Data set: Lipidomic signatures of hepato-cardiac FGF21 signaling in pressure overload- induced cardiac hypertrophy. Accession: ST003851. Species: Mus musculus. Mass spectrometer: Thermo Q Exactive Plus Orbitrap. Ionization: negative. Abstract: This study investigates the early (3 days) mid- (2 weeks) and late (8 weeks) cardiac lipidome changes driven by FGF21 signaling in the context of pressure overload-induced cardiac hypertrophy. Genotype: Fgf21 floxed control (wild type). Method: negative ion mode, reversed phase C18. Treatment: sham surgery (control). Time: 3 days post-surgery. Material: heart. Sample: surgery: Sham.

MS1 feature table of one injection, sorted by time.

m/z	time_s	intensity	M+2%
369.036	533	8.7e4	-
178.977	533	7.8e4	-
277.011	533	7.1e4	-
467.034	533	6.9e4	-
342.856	534	2.0e5	-
186.998	534	1.2e5	-
399.027	534	7.9e4	-
276.992	534	7.5e4	-
744.542	534	7.2e4	-
231.005	534	7.0e4	-
511.021	534	6.5e4	-
230.988	535	8.1e4	-
313.012	535	7.3e4	-
379.021	535	7.2e4	-
409.031	535	7.1e4	-
349.030	535	6.9e4	-
523.040	535	6.5e4	-
499.021	535	6.4e4	-
259.001	535	1.6e5	-
245.004	535	1.0e5	-
415.002	535	6.5e4	-
429.017	535	6.4e4	-
573.037	535	6.3e4	-
283.001	536	1.2e5	-
212.997	536	1.2e5	-
419.033	536	1.0e5	-
579.028	536	8.8e4	-
353.025	536	8.5e4	-
491.034	536	7.6e4	-
244.985	536	6.6e4	-
575.053	536	6.4e4	-
393.020	536	6.3e4	-
923.475	537	1.1e5	-
839.564	537	9.0e4	-
185.002	537	7.6e4	-
411.047	537	6.8e4	-
363.009	537	6.7e4	-
359.014	537	6.6e4	-
383.015	538	1.1e5	-
399.010	538	8.5e4	-
851.564	538	1.2e5	-
437.023	538	1.1e5	-
194.988	538	8.5e4	-
224.995	538	6.7e4	-
637.050	538	6.3e4	-
461.044	539	7.5e4	-
495.009	539	7.2e4	-
180.972	539	1.2e5	-
866.593	539	1.0e5	-
846.444	539	8.0e4	-
788.525	539	6.5e4	-
850.561	540	2.2e5	-
838.561	540	1.5e5	-
226.994	540	1.5e5	-
356.999	540	9.5e4	-
515.052	540	7.5e4	-
847.442	541	2.5e5	-
173.925	541	2.0e5	-
745.560	541	1.5e5	-
351.009	541	1.4e5	-
798.440	541	1.4e5	-
212.997	541	9.4e4	-
795.552	541	8.5e4	-
1458.091	542	1.2e5	-
339.009	542	1.2e5	-
301.012	542	9.7e4	-
245.004	542	9.7e4	-
427.021	542	8.1e4	-
248.999	542	7.7e4	-
171.019	542	6.6e4	-
553.013	542	6.4e4	-
872.565	542	1.8e5	-
291.007	542	1.4e5	-
206.988	542	1.0e5	-
300.992	542	9.6e4	-
955.509	542	9.4e4	-
537.018	542	8.3e4	-
215.013	542	7.8e4	-
401.043	542	7.7e4	-
271.001	542	6.2e4	-
187.977	543	1.4e5	-
848.445	543	1.4e5	-
200.118	543	1.1e5	-
377.005	543	7.6e4	-
347.014	543	6.8e4	-
539.035	543	6.8e4	-
347.034	543	6.7e4	-
239.014	543	6.3e4	-
952.508	543	2.5e5	-
343.853	543	9.2e4	-
429.037	543	9.0e4	-
597.055	543	7.4e4	-
327.008	543	7.1e4	-
619.021	543	6.9e4	-
240.990	543	6.9e4	-
207.004	543	6.4e4	-
750.566	543	6.4e4	-
918.555	544	2.2e5	28
188.997	544	1.3e5	-
152.996	544	1.1e5	-
509.024	544	9.9e4	-
289.012	544	9.5e4	-
799.442	544	8.7e4	-
821.567	544	8.5e4	-
435.028	544	7.9e4	-
230.988	544	7.8e4	-
824.582	544	7.6e4	-
543.047	544	7.5e4	-
439.003	544	6.4e4	-
834.567	545	2.1e5	-
212.997	545	1.2e5	-
337.030	545	1.1e5	-
397.011	545	9.0e4	-
397.031	545	8.7e4	-
293.176	545	8.4e4	-
307.002	545	8.1e4	-
353.005	545	7.9e4	-
284.997	545	7.6e4	-
493.050	545	6.8e4	-
707.053	545	6.4e4	-
431.033	545	6.4e4	-
221.004	546	7.8e4	-
557.025	546	7.6e4	-
746.560	546	7.3e4	-
467.014	546	7.0e4	-
531.027	546	6.9e4	-
345.018	546	6.3e4	-
593.043	546	9.4e4	-
417.017	546	8.4e4	-
842.592	547	8.5e4	-
335.014	547	7.4e4	-
473.005	547	6.9e4	-
729.528	548	1.5e5	-
827.629	548	1.1e5	-
515.015	548	9.7e4	-
529.031	548	9.0e4	-
647.053	548	7.8e4	-
217.009	548	7.4e4	-
567.028	548	7.3e4	-
379.021	548	7.1e4	-
409.031	548	6.4e4	-
223.019	548	9.0e4	-
403.021	548	8.9e4	-
605.044	548	7.2e4	-
249.015	548	6.8e4	-
599.501	549	2.9e5	-
650.498	549	2.8e5	-
909.459	549	2.0e5	-
405.017	549	1.3e5	-
209.004	549	1.2e5	-
255.026	549	1.0e5	-
187.106	549	7.5e4	-
195.006	549	7.2e4	-
572.482	550	1.0e5	-
333.018	550	9.3e4	-
601.031	550	8.1e4	-
547.058	550	8.1e4	-
238.994	550	7.8e4	-
505.012	550	8.4e4	-
385.012	550	7.9e4	-
332.999	550	7.8e4	-
599.035	550	6.6e4	-
495.009	550	6.4e4	-
415.021	551	1.1e5	-
265.011	551	1.0e5	-
220.887	551	9.9e4	-
411.010	551	7.5e4	-
320.998	551	7.2e4	-
305.003	551	6.6e4	-
212.997	552	9.3e4	-
245.004	552	8.3e4	-
517.031	552	6.4e4	-
941.472	552	1.4e5	-
577.032	552	7.7e4	-
413.006	553	9.1e4	-
591.047	553	8.1e4	-
862.561	553	7.6e4	-
182.986	553	7.5e4	-
373.012	553	1.1e5	-
298.996	553	8.3e4	-
212.910	553	8.0e4	-
299.016	553	7.4e4	-
527.015	553	7.0e4	-
715.041	553	6.5e4	-
425.026	553	6.4e4	-
475.022	553	6.4e4	-
938.471	554	2.6e5	-
968.569	554	7.6e4	-
585.038	554	6.8e4	-
785.046	554	6.6e4	-
631.041	554	6.6e4	-
495.029	555	8.8e4	-
786.547	555	8.2e4	-
585.020	555	8.0e4	-
171.019	555	7.2e4	-
531.046	555	7.0e4	-
651.028	555	6.9e4	-
647.016	555	6.8e4	-
451.003	555	6.8e4	-
180.991	555	6.4e4	-
